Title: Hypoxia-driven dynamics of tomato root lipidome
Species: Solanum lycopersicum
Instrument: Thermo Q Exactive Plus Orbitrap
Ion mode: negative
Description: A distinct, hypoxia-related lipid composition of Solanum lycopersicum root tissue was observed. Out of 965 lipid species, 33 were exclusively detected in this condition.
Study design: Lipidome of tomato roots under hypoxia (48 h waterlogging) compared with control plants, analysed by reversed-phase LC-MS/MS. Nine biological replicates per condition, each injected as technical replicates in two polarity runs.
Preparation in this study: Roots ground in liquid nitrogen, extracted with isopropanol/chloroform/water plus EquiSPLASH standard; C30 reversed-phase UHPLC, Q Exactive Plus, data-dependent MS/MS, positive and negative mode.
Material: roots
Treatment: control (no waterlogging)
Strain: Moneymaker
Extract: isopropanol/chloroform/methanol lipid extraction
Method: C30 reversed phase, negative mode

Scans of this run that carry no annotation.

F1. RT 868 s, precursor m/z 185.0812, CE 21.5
51.0464:98 71.0553:205 71.0602:308 71.0635:225 123.0800:95 125.0961:242 140.8989:587 141.0907:787 156.8939:999 185.0810:673

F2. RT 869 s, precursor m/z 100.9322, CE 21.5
99.9243:351 100.9246:275 100.9322:999 100.9663:11

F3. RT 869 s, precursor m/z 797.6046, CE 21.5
81.9561:55 241.2171:231 288.2927:773 466.2934:60 737.5833:999

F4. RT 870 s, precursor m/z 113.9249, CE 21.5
59.0487:20 68.9942:452 69.9976:407 97.9296:112 113.9249:999

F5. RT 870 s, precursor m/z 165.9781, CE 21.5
104.1204:17 150.0082:19 165.9781:999

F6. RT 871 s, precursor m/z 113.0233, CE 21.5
68.9942:999

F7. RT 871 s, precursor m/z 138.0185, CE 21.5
70.0671:276 108.0204:109 112.9386:29 124.0101:32 138.0184:999

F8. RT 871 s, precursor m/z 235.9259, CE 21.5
91.9298:222 103.9185:201 174.0084:227 176.0242:885 178.0397:999 211.0041:97

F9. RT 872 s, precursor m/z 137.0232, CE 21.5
66.1002:109 70.2949:905 77.6757:114 93.0330:718 119.5825:135 137.0234:999

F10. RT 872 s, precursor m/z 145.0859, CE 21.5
83.0487:47 100.9322:369 101.0593:53 115.9194:999 116.9195:114

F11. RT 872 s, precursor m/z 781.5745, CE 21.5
71.0547:60 71.0601:119 71.0634:75 241.2178:290 288.2609:59 288.2928:893 360.4148:42 380.2810:46 781.5735:999

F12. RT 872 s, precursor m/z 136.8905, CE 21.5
70.0424:294 93.0331:310 108.9060:45 136.8906:999

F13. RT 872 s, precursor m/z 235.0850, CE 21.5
90.9321:912 102.1162:242 106.9268:344 128.9843:335 145.0157:968 146.9589:999 178.0399:397 230.8353:215

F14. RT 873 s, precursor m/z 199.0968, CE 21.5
55.8971:157 96.9250:450 104.0994:149 108.9237:164 110.9420:230 127.1119:171 131.8368:161 137.0971:155 155.1068:527 156.8939:393 199.0969:999

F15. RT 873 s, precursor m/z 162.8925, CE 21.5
52.9694:53 107.9436:37 113.0368:46 118.9233:80 118.9913:116 119.0488:108 162.8927:999

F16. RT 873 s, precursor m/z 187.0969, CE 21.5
125.0960:431 126.0991:32 142.8971:114 143.1069:43 143.8981:84 158.8923:147 159.8928:173 169.0870:37 187.0969:999

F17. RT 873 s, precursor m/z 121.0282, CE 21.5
65.5624:35 68.6561:40 70.6931:213 121.0282:999

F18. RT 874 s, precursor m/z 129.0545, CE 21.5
63.8984:276 84.9372:315 85.0279:999 99.9245:806 101.0231:392 117.8765:299 129.0545:579

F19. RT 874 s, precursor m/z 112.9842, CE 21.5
68.9942:999 112.9843:97

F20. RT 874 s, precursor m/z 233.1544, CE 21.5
71.0519:30 71.0562:31 80.0087:11 83.0487:20 180.8370:12 188.9425:21 233.1539:999

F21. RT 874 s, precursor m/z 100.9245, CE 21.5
57.0328:31 70.0341:186 100.9246:999

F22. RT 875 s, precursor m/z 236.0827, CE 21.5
91.9300:241 103.9187:273 135.9926:128 142.1174:93 174.0083:305 176.0245:816 176.0375:162 178.0401:999 194.2505:91 236.0845:162

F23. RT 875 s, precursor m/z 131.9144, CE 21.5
99.9244:54 100.9321:75 115.9194:999

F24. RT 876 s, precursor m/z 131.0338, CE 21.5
52.9588:67 85.0641:138 87.0439:501 99.9242:228 104.8771:71 113.9248:999 131.0335:222

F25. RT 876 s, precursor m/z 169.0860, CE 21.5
52.0601:67 125.0594:123 125.0958:999 166.1549:59 169.0860:588

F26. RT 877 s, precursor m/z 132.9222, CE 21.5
100.9321:59 115.9193:999 116.9195:45 132.9222:192

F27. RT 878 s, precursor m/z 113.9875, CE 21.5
68.9943:999 69.9976:850 97.9300:213 113.9876:179

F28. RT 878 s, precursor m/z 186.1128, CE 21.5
71.0565:123 71.0606:80 71.0638:54 91.0145:40 125.0958:575 142.8969:126 148.0805:38 158.8919:158 186.1127:999

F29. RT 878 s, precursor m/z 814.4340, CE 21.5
85.9458:14 141.9589:59 196.8943:47 205.9315:30 227.9592:15 255.2322:25 279.2333:39 391.2280:45 468.1708:15 487.2282:18 516.1864:26 518.1974:31 525.6514:16 620.7766:17 671.4622:34 712.5018:31 754.3917:252 771.3915:34 796.4291:110 814.4337:999

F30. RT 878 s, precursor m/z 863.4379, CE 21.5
196.0376:53 219.2629:87 270.9659:98 288.9774:66 453.2848:72 508.2001:53 509.1995:131 511.2119:378 527.2060:126 533.1905:49 535.2103:129 553.2246:47 555.2020:999 579.2014:366 714.5029:46 771.4260:672

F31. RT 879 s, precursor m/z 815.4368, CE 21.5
134.0168:26 179.8907:29 223.9394:30 255.2323:48 279.2314:71 391.2289:33 672.4752:40 755.3955:279 756.5583:86 797.4254:98 815.4366:999

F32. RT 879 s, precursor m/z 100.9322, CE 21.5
71.0024:6 100.9321:999

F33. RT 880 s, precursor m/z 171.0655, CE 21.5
59.0279:135 71.0585:507 71.0626:377 93.0835:143 99.0805:141 99.9040:148 127.0753:938 127.1120:171 171.0652:999

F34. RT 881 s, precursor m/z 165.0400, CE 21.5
121.0283:345 124.9899:69 149.0085:999 165.0399:637

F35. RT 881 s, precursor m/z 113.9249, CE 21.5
68.9943:774 69.9976:639 97.9298:129 113.9249:999

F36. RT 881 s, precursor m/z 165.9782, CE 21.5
104.8967:23 150.0079:18 165.9781:999

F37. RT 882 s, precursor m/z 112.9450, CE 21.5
68.9942:999

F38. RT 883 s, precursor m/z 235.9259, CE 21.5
91.9298:233 103.9188:238 107.9248:92 145.9296:110 174.0088:194 176.0248:567 178.0401:999

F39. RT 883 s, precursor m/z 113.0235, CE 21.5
68.9943:999

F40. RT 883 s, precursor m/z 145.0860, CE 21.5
83.0488:66 99.9240:43 100.9322:382 101.0594:67 101.9322:50 115.9194:999 116.9196:97 116.9275:44 145.0857:50

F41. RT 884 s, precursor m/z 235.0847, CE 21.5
55.9677:182 89.9241:250 90.9322:601 102.9773:181 128.9845:449 145.0160:999 146.9588:485 154.9794:166 178.0402:325

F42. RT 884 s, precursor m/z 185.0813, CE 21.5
52.0208:102 56.9026:146 114.9884:129 123.0805:205 125.0956:164 140.8990:572 141.0909:999 156.8935:726 185.0816:799

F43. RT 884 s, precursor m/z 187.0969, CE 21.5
125.0595:29 125.0959:495 142.8974:51 143.8977:54 146.9686:22 158.8919:49 159.8810:22 159.8926:120 169.0863:32 187.0969:999

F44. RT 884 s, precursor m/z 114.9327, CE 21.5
68.9943:284 69.9498:30 71.0484:34 97.9298:100 99.9243:689 114.9328:999

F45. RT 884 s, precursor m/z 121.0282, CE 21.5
60.4243:34 67.8122:33 88.2908:36 96.8570:34 97.2648:128 121.0282:999

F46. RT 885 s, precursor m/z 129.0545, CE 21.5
71.0579:559 71.0616:999 71.0648:323 71.0745:261 84.9835:767 85.0281:969 96.0373:290 99.9240:679 129.0544:526

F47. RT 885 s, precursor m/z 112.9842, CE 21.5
68.9943:999 112.9842:107

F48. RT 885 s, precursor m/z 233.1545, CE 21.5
71.0523:42 83.0487:15 165.9992:9 188.9418:21 228.1389:11 228.7473:10 233.1541:999

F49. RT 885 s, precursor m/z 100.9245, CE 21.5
70.0292:34 70.0332:212 100.9246:999

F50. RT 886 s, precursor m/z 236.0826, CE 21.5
67.0127:103 71.0537:97 71.0593:324 71.0628:212 91.9301:296 103.9190:278 107.9247:136 145.9301:96 174.0086:177 174.8589:79 176.0245:598 178.0401:999 236.0849:150

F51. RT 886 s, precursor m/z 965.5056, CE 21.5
71.0584:107 71.0628:81 90.9319:103 91.9298:98 105.9457:41 146.9224:370 147.9202:211 149.9358:999 192.9278:263 193.9260:935
